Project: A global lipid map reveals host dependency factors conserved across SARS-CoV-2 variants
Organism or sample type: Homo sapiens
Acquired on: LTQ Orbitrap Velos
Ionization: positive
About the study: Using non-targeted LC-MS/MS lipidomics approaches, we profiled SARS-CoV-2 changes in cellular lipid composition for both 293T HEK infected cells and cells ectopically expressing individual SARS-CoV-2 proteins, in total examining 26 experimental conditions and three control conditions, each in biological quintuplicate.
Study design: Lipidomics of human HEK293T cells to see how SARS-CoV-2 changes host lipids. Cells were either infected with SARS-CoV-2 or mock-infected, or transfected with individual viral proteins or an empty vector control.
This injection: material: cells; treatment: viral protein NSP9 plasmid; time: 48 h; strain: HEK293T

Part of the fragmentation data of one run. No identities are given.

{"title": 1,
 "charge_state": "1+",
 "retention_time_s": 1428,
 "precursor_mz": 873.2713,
 "peaks": [[731.652,84],[732.678,43],[749.686,9],[788.698,10],[790.714,9],[791.653,11],[812.729,8],[813.660,62],[814.662,35],[815.643,6],[829.571,100],[830.622,46],[854.732,24],[855.714,19]]}

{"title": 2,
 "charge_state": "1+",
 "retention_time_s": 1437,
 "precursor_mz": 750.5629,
 "peaks": [[184.025,28],[364.311,15],[387.345,11],[390.352,12],[609.686,8],[626.649,100],[651.743,12],[652.668,17],[663.625,19],[704.031,9],[707.557,28],[731.682,26],[732.675,69],[733.622,14]]}

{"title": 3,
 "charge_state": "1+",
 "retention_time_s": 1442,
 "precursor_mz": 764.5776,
 "peaks": [[102.128,3],[146.983,29],[184.074,3],[600.612,3],[618.622,3],[640.603,100]]}

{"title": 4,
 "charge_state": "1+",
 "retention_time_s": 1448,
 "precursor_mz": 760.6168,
 "peaks": [[184.039,28],[364.281,18],[365.275,23],[366.321,12],[367.316,17],[368.321,35],[369.341,24],[392.343,69],[393.298,100],[394.304,57],[396.359,11],[397.462,8],[741.775,7],[742.647,43]]}

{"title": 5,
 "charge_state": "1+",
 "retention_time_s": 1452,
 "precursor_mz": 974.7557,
 "peaks": [[184.075,100],[185.078,16],[186.080,7],[188.206,2],[204.067,2],[234.915,2],[445.661,2],[491.068,2],[633.527,4],[702.380,2],[733.763,2],[798.310,2],[814.167,2],[953.988,2]]}

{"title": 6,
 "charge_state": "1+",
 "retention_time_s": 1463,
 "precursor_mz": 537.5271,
 "peaks": [[99.041,14],[113.065,13],[123.076,11],[127.144,21],[141.124,30],[155.077,25],[169.127,18],[183.105,9],[225.133,49],[239.161,19],[263.305,35],[281.245,100],[297.230,40],[519.451,15]]}

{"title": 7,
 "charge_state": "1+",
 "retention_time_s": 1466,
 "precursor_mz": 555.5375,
 "peaks": [[161.160,5],[287.344,20],[313.322,5],[331.246,5],[389.397,6],[443.472,5],[457.423,6],[469.215,8],[471.376,5],[485.483,9],[509.337,7],[537.478,100],[538.453,16],[555.531,33]]}

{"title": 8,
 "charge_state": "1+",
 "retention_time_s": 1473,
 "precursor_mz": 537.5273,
 "peaks": [[113.127,12],[127.028,16],[141.114,25],[155.147,29],[169.144,23],[183.210,13],[225.133,46],[239.173,29],[257.139,12],[263.244,40],[281.222,100],[297.264,48],[299.261,14],[519.556,31]]}

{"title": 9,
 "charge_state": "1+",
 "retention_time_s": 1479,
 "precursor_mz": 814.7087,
 "peaks": [[184.074,100],[185.079,8],[206.083,2],[235.053,2],[264.270,21],[265.273,19],[266.280,4],[283.285,4],[324.005,2],[438.945,2],[684.289,2],[764.568,3],[778.823,2],[793.966,2]]}

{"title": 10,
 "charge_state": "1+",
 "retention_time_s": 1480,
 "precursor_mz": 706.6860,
 "peaks": [[95.087,8],[184.074,100],[248.014,5],[301.860,5],[329.062,8],[356.353,5],[357.359,5],[453.223,8],[454.224,9],[483.288,7],[580.370,21],[618.437,5],[630.978,5],[701.781,5]]}

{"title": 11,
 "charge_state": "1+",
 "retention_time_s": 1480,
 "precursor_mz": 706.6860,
 "peaks": [[184.026,35],[357.417,15],[394.348,8],[404.328,14],[453.296,13],[466.450,8],[579.789,30],[580.484,43],[630.688,10],[648.709,9],[650.709,9],[675.547,24],[688.529,100],[689.714,13]]}

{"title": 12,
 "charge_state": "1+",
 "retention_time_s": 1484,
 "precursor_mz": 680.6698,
 "peaks": [[330.350,5],[493.424,5],[583.611,8],[598.715,8],[604.625,11],[620.553,13],[622.439,11],[624.651,9],[636.775,6],[644.667,11],[661.645,12],[662.673,100],[663.616,60],[671.420,6]]}

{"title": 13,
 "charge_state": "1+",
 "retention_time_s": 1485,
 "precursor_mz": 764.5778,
 "peaks": [[479.389,5],[568.405,7],[607.665,6],[623.530,14],[640.703,9],[663.470,13],[680.671,6],[705.648,8],[706.657,14],[721.639,7],[728.586,12],[745.672,49],[746.609,100],[747.582,11]]}

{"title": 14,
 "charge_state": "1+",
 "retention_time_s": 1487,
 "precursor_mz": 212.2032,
 "peaks": [[55.066,5],[69.083,8],[112.132,19],[125.130,7],[127.156,10],[130.048,4],[140.145,78],[141.146,68],[148.118,4],[152.152,100],[154.164,6],[169.172,3],[178.116,39],[194.236,39]]}

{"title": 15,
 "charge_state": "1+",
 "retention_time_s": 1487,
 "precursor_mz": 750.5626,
 "peaks": [[184.052,13],[364.328,22],[387.319,15],[390.377,16],[626.713,15],[652.647,11],[663.625,19],[690.703,14],[692.720,14],[707.527,24],[714.629,15],[731.776,43],[732.696,100],[733.793,18]]}

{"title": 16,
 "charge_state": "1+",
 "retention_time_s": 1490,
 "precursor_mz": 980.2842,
 "peaks": [[149.046,53],[167.056,26],[221.086,49],[225.045,42],[239.096,52],[281.053,34],[285.011,23],[299.063,70],[355.071,56],[359.031,100],[400.987,15],[415.039,42],[429.092,19],[877.611,15]]}

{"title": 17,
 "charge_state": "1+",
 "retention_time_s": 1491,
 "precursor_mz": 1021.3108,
 "peaks": [[425.428,6],[765.718,12],[837.923,9],[922.247,9],[960.784,15],[961.661,12],[962.927,13],[975.911,7],[976.971,22],[978.238,8],[990.935,12],[991.938,11],[1002.946,100],[1004.012,68]]}

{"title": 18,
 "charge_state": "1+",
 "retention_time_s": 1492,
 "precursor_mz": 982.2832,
 "peaks": [[149.046,75],[167.057,36],[221.086,60],[225.044,47],[239.096,68],[281.052,38],[285.011,27],[299.064,100],[301.062,36],[355.075,65],[357.069,41],[359.031,92],[361.030,29],[417.035,30]]}

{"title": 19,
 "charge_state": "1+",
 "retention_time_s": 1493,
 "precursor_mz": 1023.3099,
 "peaks": [[287.338,52],[454.391,30],[633.517,20],[921.785,21],[963.507,90],[964.802,77],[965.853,46],[977.982,19],[978.827,21],[986.990,19],[994.782,32],[1004.914,78],[1005.933,100],[1006.858,19]]}

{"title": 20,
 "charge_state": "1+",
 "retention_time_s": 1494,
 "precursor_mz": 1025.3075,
 "peaks": [[155.907,4],[163.159,3],[168.855,3],[184.074,100],[244.008,3],[421.810,3],[444.875,4],[479.412,3],[559.358,4],[571.968,4],[669.389,4],[841.712,4],[874.296,4]]}

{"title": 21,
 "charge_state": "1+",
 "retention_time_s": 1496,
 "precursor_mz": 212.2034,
 "peaks": [[71.038,9],[121.158,7],[126.133,32],[136.151,100],[137.176,5],[138.121,28],[140.100,73],[141.119,16],[142.168,21],[155.142,15],[166.126,7],[178.220,34],[194.236,47],[195.225,39]]}

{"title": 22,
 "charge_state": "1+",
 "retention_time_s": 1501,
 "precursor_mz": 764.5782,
 "peaks": [[480.434,6],[623.505,17],[640.514,6],[663.306,9],[665.625,6],[666.568,5],[679.547,6],[680.632,5],[704.589,7],[708.042,7],[720.818,6],[745.636,39],[746.626,100],[747.658,11]]}

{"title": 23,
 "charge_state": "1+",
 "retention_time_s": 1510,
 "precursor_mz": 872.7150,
 "peaks": [[184.024,100],[634.431,3],[812.646,2],[813.615,4],[853.705,4],[854.677,7]]}

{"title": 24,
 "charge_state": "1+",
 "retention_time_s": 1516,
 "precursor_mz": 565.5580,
 "peaks": [[113.027,14],[127.093,19],[141.117,18],[155.151,21],[183.134,17],[197.243,21],[239.230,19],[253.224,47],[281.296,33],[291.346,44],[297.312,48],[309.292,100],[495.550,11],[547.561,40]]}

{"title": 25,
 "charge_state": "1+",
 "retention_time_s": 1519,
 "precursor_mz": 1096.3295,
 "peaks": [[648.766,18],[703.574,17],[718.614,16],[771.700,23],[888.029,16],[965.959,24],[994.277,25],[1015.865,19],[1036.135,23],[1036.931,36],[1053.489,47],[1075.899,17],[1078.944,100],[1079.972,100]]}

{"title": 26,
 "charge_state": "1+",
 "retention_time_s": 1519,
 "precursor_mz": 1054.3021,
 "peaks": [[149.046,43],[167.056,24],[184.074,100],[221.086,38],[225.044,45],[239.096,43],[281.054,27],[285.011,31],[299.064,79],[341.018,17],[355.072,76],[359.031,58],[415.038,27],[429.092,12]]}

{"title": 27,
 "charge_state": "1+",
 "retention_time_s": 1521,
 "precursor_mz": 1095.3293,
 "peaks": [[491.456,12],[724.668,9],[1009.868,9],[1011.017,8],[1035.266,16],[1036.027,16],[1037.095,13],[1037.796,24],[1049.003,11],[1051.074,16],[1065.089,8],[1075.844,8],[1077.050,100],[1078.003,63]]}

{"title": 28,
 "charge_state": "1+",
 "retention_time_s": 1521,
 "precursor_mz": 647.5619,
 "peaks": [[307.281,11],[335.272,11],[341.307,16],[363.285,37],[391.280,18],[441.210,40],[509.412,9],[551.536,9],[577.545,12],[589.515,10],[591.480,27],[628.591,36],[629.579,100],[630.560,27]]}

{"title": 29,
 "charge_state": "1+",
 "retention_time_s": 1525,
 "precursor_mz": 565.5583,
 "peaks": [[113.130,16],[127.086,22],[141.142,17],[155.157,18],[183.199,20],[239.220,15],[253.267,27],[281.322,42],[291.267,27],[297.270,36],[309.262,100],[467.433,14],[481.422,13],[547.419,63]]}

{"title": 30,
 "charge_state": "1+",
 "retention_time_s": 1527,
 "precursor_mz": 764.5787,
 "peaks": [[480.405,6],[497.543,12],[508.550,10],[551.613,7],[623.626,13],[663.551,6],[665.948,7],[680.368,6],[704.696,9],[728.940,5],[729.621,8],[745.617,45],[746.650,100],[747.695,18]]}

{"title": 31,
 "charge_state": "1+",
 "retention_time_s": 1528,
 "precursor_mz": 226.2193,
 "peaks": [[72.081,100],[136.099,14],[140.152,12],[141.103,11],[150.069,49],[152.175,17],[154.123,17],[155.092,59],[166.147,40],[192.192,12],[193.166,28],[194.086,13],[208.191,40],[209.178,24]]}

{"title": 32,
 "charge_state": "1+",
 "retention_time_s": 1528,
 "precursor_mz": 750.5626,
 "peaks": [[184.099,14],[364.311,23],[432.347,64],[433.368,69],[434.358,17],[652.651,14],[663.466,19],[666.684,13],[668.522,13],[671.585,17],[714.561,21],[731.724,50],[732.659,100],[733.638,22]]}

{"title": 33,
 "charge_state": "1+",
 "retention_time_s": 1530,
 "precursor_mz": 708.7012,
 "peaks": [[412.409,8],[423.435,9],[525.577,7],[541.051,8],[610.565,14],[632.764,25],[648.567,16],[650.637,34],[662.472,13],[672.858,16],[675.610,9],[676.578,10],[690.555,100],[691.556,21]]}

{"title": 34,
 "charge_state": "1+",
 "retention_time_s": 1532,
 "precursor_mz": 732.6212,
 "peaks": [[97.102,2],[102.986,6],[120.996,35],[184.074,100],[193.018,6],[672.629,13],[674.638,4],[714.627,3]]}

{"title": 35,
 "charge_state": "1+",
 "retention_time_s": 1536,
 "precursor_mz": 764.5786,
 "peaks": [[480.451,5],[497.518,30],[623.600,8],[640.691,5],[663.613,6],[665.677,6],[666.648,8],[679.585,6],[682.631,6],[688.710,5],[721.598,5],[745.624,40],[746.595,100],[747.702,9]]}

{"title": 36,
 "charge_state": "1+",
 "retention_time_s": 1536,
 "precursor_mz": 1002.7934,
 "peaks": [[504.314,14],[605.686,6],[718.602,8],[738.570,26],[766.682,9],[920.640,8],[941.894,11],[944.860,7],[957.829,8],[958.984,12],[970.221,9],[983.808,68],[984.812,100],[985.729,20]]}

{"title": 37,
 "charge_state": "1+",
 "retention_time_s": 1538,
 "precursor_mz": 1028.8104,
 "peaks": [[504.371,22],[744.640,17],[764.551,67],[771.544,18],[968.794,38],[969.816,38],[970.976,17],[982.708,41],[984.873,29],[996.711,18],[998.870,33],[1010.000,82],[1011.081,100],[1011.916,19]]}

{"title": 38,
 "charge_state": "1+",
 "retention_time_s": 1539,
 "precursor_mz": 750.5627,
 "peaks": [[364.326,18],[387.379,9],[494.555,13],[626.668,27],[663.666,9],[690.694,9],[692.673,9],[707.639,17],[714.737,8],[715.681,9],[718.571,12],[731.674,39],[732.624,100],[733.637,24]]}

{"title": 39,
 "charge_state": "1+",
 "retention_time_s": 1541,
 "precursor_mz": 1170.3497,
 "peaks": [[376.382,14],[520.309,12],[599.522,13],[641.668,13],[769.751,11],[887.568,13],[1013.881,15],[1026.851,15],[1045.883,14],[1085.802,14],[1100.915,13],[1112.081,12],[1153.156,74],[1154.017,100]]}

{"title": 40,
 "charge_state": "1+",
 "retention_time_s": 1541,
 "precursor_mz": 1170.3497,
 "peaks": [[646.324,10],[699.669,12],[859.838,12],[886.646,10],[917.442,17],[1012.448,13],[1047.840,11],[1107.111,15],[1109.882,14],[1134.348,16],[1138.901,21],[1143.164,10],[1151.909,100],[1153.015,86]]}

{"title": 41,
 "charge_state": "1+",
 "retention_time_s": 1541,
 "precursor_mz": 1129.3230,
 "peaks": [[149.046,63],[167.057,34],[221.085,50],[225.044,78],[239.096,79],[281.053,35],[285.012,53],[299.064,97],[355.073,97],[356.071,38],[357.069,28],[359.031,100],[360.030,29],[415.040,34]]}

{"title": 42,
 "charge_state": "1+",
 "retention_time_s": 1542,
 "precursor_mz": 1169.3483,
 "peaks": [[821.543,9],[913.308,10],[1024.740,12],[1052.752,8],[1061.784,9],[1083.491,13],[1092.979,14],[1107.639,14],[1124.965,9],[1125.909,11],[1144.742,8],[1150.878,100],[1151.853,62],[1152.792,10]]}

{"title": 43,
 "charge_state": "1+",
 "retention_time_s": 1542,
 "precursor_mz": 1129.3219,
 "peaks": [[149.046,60],[167.057,43],[221.085,56],[225.044,76],[239.096,73],[281.052,31],[285.012,52],[299.063,100],[300.065,38],[341.023,30],[355.071,100],[356.072,39],[359.030,88],[415.038,30]]}

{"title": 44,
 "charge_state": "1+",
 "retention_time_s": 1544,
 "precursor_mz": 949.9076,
 "peaks": [[132.066,2],[268.302,8],[338.307,18],[399.360,100],[605.602,73]]}

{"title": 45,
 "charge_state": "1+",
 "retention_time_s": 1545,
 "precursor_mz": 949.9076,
 "peaks": [[338.373,2],[399.666,100],[605.711,83],[606.373,29],[931.923,2]]}

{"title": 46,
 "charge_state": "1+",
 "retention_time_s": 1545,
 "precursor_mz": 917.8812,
 "peaks": [[268.301,5],[338.307,9],[367.334,100],[367.366,2],[605.602,42],[618.596,2],[917.884,35]]}

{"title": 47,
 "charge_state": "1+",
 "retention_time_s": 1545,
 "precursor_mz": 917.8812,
 "peaks": [[605.850,100],[618.558,2],[899.826,14]]}

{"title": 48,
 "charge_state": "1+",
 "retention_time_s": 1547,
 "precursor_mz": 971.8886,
 "peaks": [[634.645,3],[840.877,5],[896.012,4],[939.925,100],[940.887,47],[953.892,7],[954.913,2]]}

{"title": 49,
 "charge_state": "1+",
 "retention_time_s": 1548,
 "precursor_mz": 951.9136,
 "peaks": [[132.067,3],[184.075,4],[268.301,7],[269.304,6],[338.308,15],[339.311,16],[340.314,5],[399.361,73],[400.364,100],[401.367,36],[605.602,19],[606.605,67],[607.608,68]]}

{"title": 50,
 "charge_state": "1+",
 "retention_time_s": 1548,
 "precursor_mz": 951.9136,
 "peaks": [[268.233,3],[269.258,3],[399.345,53],[400.326,67],[401.344,25],[605.581,31],[606.599,96],[607.577,100],[933.752,9]]}

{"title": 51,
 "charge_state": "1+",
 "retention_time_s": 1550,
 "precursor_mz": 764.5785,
 "peaks": [[480.409,5],[497.474,14],[507.426,6],[508.525,7],[623.544,14],[640.819,6],[663.349,5],[706.547,9],[721.526,7],[722.624,6],[745.577,46],[746.569,100],[747.536,12],[764.570,72]]}

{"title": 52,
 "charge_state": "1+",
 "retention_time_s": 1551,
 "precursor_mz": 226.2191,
 "peaks": [[86.085,100],[137.124,9],[140.144,7],[141.184,17],[150.119,35],[155.197,46],[166.183,39],[167.171,17],[184.124,11],[192.181,21],[193.125,19],[194.203,13],[208.151,21],[209.145,19]]}

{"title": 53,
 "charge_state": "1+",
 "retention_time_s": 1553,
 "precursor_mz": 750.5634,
 "peaks": [[184.075,10],[364.352,12],[387.288,14],[479.439,13],[626.636,9],[638.484,9],[652.654,13],[663.240,13],[668.583,8],[692.725,9],[707.470,12],[731.616,26],[732.632,100],[733.679,18]]}

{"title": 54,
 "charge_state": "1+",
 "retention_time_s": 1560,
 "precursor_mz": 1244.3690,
 "peaks": [[886.075,10],[896.909,9],[965.769,9],[989.936,8],[1134.051,9],[1171.853,8],[1185.031,26],[1186.951,11],[1199.122,18],[1202.146,10],[1210.041,14],[1226.055,15],[1226.984,100],[1227.990,74]]}

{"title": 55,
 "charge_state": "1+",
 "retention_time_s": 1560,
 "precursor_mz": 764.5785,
 "peaks": [[497.533,13],[508.527,16],[623.405,10],[663.575,6],[665.593,7],[666.438,6],[680.689,5],[703.947,5],[704.743,7],[706.659,10],[721.709,8],[745.565,45],[746.572,100],[747.603,11]]}

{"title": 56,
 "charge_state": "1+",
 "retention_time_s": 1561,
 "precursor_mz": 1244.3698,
 "peaks": [[679.696,10],[693.765,11],[1109.030,12],[1129.205,15],[1146.285,9],[1181.299,10],[1183.002,12],[1186.070,21],[1200.051,9],[1208.271,10],[1208.934,9],[1214.127,21],[1225.979,100],[1227.149,56]]}

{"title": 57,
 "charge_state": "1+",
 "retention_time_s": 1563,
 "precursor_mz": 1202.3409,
 "peaks": [[149.046,61],[167.057,40],[221.085,66],[225.044,81],[239.096,65],[281.052,35],[285.011,39],[299.064,100],[300.063,32],[344.979,24],[355.072,72],[356.072,25],[359.030,85],[360.028,26]]}

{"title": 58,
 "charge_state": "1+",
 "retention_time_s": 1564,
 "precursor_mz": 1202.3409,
 "peaks": [[149.046,45],[167.057,20],[221.087,70],[225.044,77],[239.096,66],[281.053,41],[285.011,51],[299.064,84],[341.020,23],[344.980,21],[355.073,86],[359.031,100],[415.038,34],[429.091,18]]}

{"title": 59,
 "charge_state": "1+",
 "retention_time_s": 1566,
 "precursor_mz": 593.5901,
 "peaks": [[155.119,10],[169.197,12],[225.203,16],[281.315,34],[297.292,11],[309.305,56],[310.328,10],[327.313,13],[337.330,14],[353.308,18],[357.388,10],[574.565,18],[575.526,100],[576.496,17]]}

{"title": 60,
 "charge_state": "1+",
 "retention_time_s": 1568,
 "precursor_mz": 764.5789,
 "peaks": [[465.392,12],[493.439,50],[497.497,7],[519.506,8],[521.438,12],[547.426,21],[623.443,14],[666.428,9],[706.625,7],[721.582,10],[745.644,39],[746.575,88],[747.618,19],[764.588,100]]}

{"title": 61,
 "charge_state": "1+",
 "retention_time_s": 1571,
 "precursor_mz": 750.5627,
 "peaks": [[364.302,19],[387.265,13],[390.337,9],[493.420,10],[494.441,19],[626.599,13],[663.795,7],[668.710,10],[690.660,12],[692.529,16],[707.585,15],[731.646,28],[732.666,100],[733.750,15]]}

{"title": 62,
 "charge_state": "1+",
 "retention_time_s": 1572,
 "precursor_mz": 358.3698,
 "peaks": [[145.186,6],[161.139,4],[182.170,4],[232.250,4],[243.241,10],[281.021,5],[284.323,10],[296.329,5],[302.356,7],[339.696,33],[340.372,100],[341.338,21],[349.006,14],[351.014,4]]}

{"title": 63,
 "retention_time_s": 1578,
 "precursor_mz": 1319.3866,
 "peaks": [[607.271,8],[608.383,7],[770.485,9],[795.679,8],[996.940,9],[1078.689,9],[1245.212,9],[1261.042,15],[1271.173,10],[1275.265,30],[1286.970,7],[1299.972,13],[1301.152,100],[1302.043,15]]}

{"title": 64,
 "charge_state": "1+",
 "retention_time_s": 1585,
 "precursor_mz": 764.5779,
 "peaks": [[493.402,28],[497.538,7],[507.525,8],[519.395,10],[521.382,20],[623.433,9],[679.700,8],[694.721,7],[706.593,10],[721.831,8],[722.747,7],[745.679,50],[746.637,100],[747.596,11]]}

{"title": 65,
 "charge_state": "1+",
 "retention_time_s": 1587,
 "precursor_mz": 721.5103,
 "peaks": [[183.981,9],[437.373,6],[465.430,7],[621.688,6],[623.539,8],[633.659,6],[635.602,9],[637.619,12],[651.662,8],[663.661,6],[665.739,7],[685.726,7],[702.670,20],[703.644,100]]}

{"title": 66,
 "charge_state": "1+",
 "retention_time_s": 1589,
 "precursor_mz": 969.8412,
 "peaks": [[105.133,4],[131.058,4],[146.927,4],[184.074,78],[209.839,4],[347.882,4],[356.231,4],[487.779,4],[504.739,5],[585.397,4],[882.007,4],[950.078,5],[951.858,4],[969.835,100]]}

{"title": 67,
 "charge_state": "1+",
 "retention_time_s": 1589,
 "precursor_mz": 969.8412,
 "peaks": [[626.547,7],[669.464,4],[685.584,93],[713.625,10],[841.626,4],[855.809,7],[870.103,6],[901.828,6],[909.834,9],[911.939,11],[925.818,13],[951.801,100],[952.835,11],[961.056,4]]}

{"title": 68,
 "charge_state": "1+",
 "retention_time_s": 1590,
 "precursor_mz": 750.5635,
 "peaks": [[364.291,16],[390.201,13],[392.270,11],[466.374,8],[493.551,9],[494.563,7],[651.570,9],[663.460,12],[690.612,9],[694.578,10],[707.637,12],[731.587,34],[732.622,100],[733.563,16]]}

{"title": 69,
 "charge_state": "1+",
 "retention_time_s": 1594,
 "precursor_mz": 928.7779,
 "peaks": [[478.449,3],[496.394,4],[644.669,3],[672.651,12],[690.576,9],[840.888,3],[868.781,12],[870.671,5],[884.517,6],[892.960,5],[896.841,5],[909.880,9],[910.752,100],[911.741,17]]}

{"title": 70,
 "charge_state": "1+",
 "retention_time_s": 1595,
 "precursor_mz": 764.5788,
 "peaks": [[495.521,14],[508.497,6],[519.261,10],[521.466,16],[523.481,9],[547.538,7],[693.582,6],[705.662,8],[706.611,12],[721.081,6],[722.736,9],[745.617,36],[746.675,100],[747.720,15]]}

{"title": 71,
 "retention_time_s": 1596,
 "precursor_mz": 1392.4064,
 "peaks": [[667.372,22],[877.509,23],[903.603,24],[933.518,27],[1007.800,21],[1076.196,25],[1134.056,26],[1168.318,34],[1252.767,30],[1332.401,52],[1348.034,21],[1362.127,28],[1374.170,100],[1375.106,76]]}

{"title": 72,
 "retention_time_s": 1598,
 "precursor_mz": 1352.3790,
 "peaks": [[738.442,12],[955.004,14],[1043.833,14],[1067.731,23],[1095.952,13],[1181.280,14],[1181.977,11],[1295.558,10],[1299.987,13],[1306.391,17],[1308.144,18],[1322.225,40],[1334.085,100],[1335.007,14]]}

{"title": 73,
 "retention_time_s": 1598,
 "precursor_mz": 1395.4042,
 "peaks": [[626.568,19],[938.776,30],[1010.932,19],[1099.056,20],[1128.045,23],[1333.531,20],[1335.083,33],[1350.356,23],[1352.182,32],[1358.131,45],[1359.337,35],[1363.290,36],[1377.353,100],[1378.249,33]]}

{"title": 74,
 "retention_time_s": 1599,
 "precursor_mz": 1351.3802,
 "peaks": [[359.927,17],[649.664,17],[952.711,13],[1105.146,18],[1176.967,14],[1290.926,18],[1293.144,16],[1300.980,13],[1307.447,38],[1308.112,33],[1309.278,23],[1321.349,21],[1333.174,100],[1334.138,53]]}

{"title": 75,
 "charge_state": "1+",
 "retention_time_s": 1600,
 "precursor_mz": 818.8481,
 "peaks": [[551.713,100],[552.360,32],[605.660,14],[800.841,2]]}

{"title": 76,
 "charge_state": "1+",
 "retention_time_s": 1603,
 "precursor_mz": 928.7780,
 "peaks": [[504.330,2],[644.591,2],[664.530,2],[672.797,3],[690.541,5],[840.913,2],[868.899,7],[870.209,3],[882.983,3],[892.868,3],[898.759,5],[910.781,45],[911.770,10],[928.786,100]]}

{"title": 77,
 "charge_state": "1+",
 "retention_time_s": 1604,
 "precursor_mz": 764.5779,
 "peaks": [[480.419,7],[507.605,11],[508.455,9],[622.748,8],[623.461,10],[666.664,9],[704.635,15],[705.628,7],[706.742,8],[721.686,10],[722.831,13],[745.698,55],[746.680,100],[747.620,17]]}

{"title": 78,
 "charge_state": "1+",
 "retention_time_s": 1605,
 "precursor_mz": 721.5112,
 "peaks": [[397.401,7],[465.538,7],[595.633,8],[607.668,6],[623.634,19],[635.641,9],[637.501,11],[651.710,10],[661.710,10],[663.763,8],[685.766,7],[702.759,28],[703.690,100],[704.566,7]]}

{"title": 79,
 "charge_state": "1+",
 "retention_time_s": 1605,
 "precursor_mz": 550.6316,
 "peaks": [[549.526,9],[549.613,1],[550.466,1],[550.541,20],[550.634,100]]}

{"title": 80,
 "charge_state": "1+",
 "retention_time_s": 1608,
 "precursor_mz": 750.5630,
 "peaks": [[364.273,10],[387.302,8],[441.399,7],[465.443,9],[493.406,10],[624.593,9],[651.654,9],[663.506,9],[707.603,10],[708.930,14],[714.774,7],[731.818,33],[732.709,100],[733.666,8]]}

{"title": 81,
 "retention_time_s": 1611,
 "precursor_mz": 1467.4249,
 "peaks": [[875.500,32],[915.589,30],[1065.766,34],[1211.384,84],[1215.218,44],[1268.206,33],[1333.212,24],[1337.880,23],[1363.069,35],[1380.282,41],[1407.461,26],[1423.222,32],[1437.364,40],[1449.506,100]]}

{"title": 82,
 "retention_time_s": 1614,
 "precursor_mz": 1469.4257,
 "peaks": [[603.596,14],[875.509,18],[1293.342,22],[1310.111,13],[1314.330,14],[1367.178,14],[1370.172,16],[1409.201,17],[1410.401,23],[1411.677,15],[1433.108,20],[1439.232,15],[1451.087,100],[1452.037,77]]}

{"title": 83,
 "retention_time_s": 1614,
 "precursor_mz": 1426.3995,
 "peaks": [[429.229,15],[576.701,10],[745.619,10],[782.472,10],[851.593,13],[1125.950,13],[1128.134,14],[1142.007,15],[1328.261,19],[1368.123,23],[1382.318,18],[1389.047,9],[1391.493,17],[1408.282,100]]}

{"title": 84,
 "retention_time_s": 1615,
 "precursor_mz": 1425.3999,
 "peaks": [[340.900,9],[588.378,10],[649.555,9],[849.660,23],[1141.111,13],[1340.880,13],[1363.074,13],[1365.450,10],[1381.272,14],[1382.218,15],[1389.127,13],[1395.349,13],[1407.247,100],[1408.244,28]]}

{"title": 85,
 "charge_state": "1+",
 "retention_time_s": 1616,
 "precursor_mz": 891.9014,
 "peaks": [[268.301,7],[338.307,14],[341.355,100],[605.602,74],[891.904,3]]}

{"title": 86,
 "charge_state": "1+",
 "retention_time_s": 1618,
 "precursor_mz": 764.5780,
 "peaks": [[184.091,7],[480.516,8],[497.525,9],[508.659,10],[623.679,17],[666.822,9],[693.618,8],[718.432,8],[721.801,11],[722.749,14],[728.817,7],[745.644,39],[746.664,100],[747.623,12]]}

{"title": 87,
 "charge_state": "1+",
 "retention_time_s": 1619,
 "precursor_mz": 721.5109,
 "peaks": [[184.121,7],[429.399,7],[465.347,8],[565.500,9],[609.637,9],[623.690,9],[635.652,6],[637.634,8],[651.766,6],[663.729,6],[685.638,8],[702.825,33],[703.662,100],[704.541,8]]}

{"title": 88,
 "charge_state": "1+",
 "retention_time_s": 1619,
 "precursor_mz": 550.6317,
 "peaks": [[549.526,10],[549.612,1],[550.470,1],[550.539,26],[550.632,100]]}

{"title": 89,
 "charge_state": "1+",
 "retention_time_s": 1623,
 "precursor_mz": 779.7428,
 "peaks": [[97.102,46],[123.117,100],[241.808,41],[291.012,46],[400.841,44],[427.763,62],[435.176,41],[486.107,46],[505.716,47],[538.383,42],[566.125,44],[590.619,63],[619.440,46],[639.692,41]]}

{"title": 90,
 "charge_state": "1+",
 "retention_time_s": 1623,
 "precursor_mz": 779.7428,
 "peaks": [[395.269,5],[479.539,5],[522.666,4],[691.705,4],[695.653,4],[703.664,9],[719.723,6],[721.720,19],[723.727,4],[734.927,4],[743.432,15],[744.506,100],[761.611,91],[762.728,14]]}

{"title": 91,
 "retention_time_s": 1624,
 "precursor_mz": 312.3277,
 "peaks": [[158.156,10],[166.136,9],[200.209,12],[219.082,12],[226.200,15],[241.258,9],[242.122,9],[252.183,8],[266.268,11],[269.246,8],[270.290,9],[277.192,13],[294.270,100],[295.364,20]]}
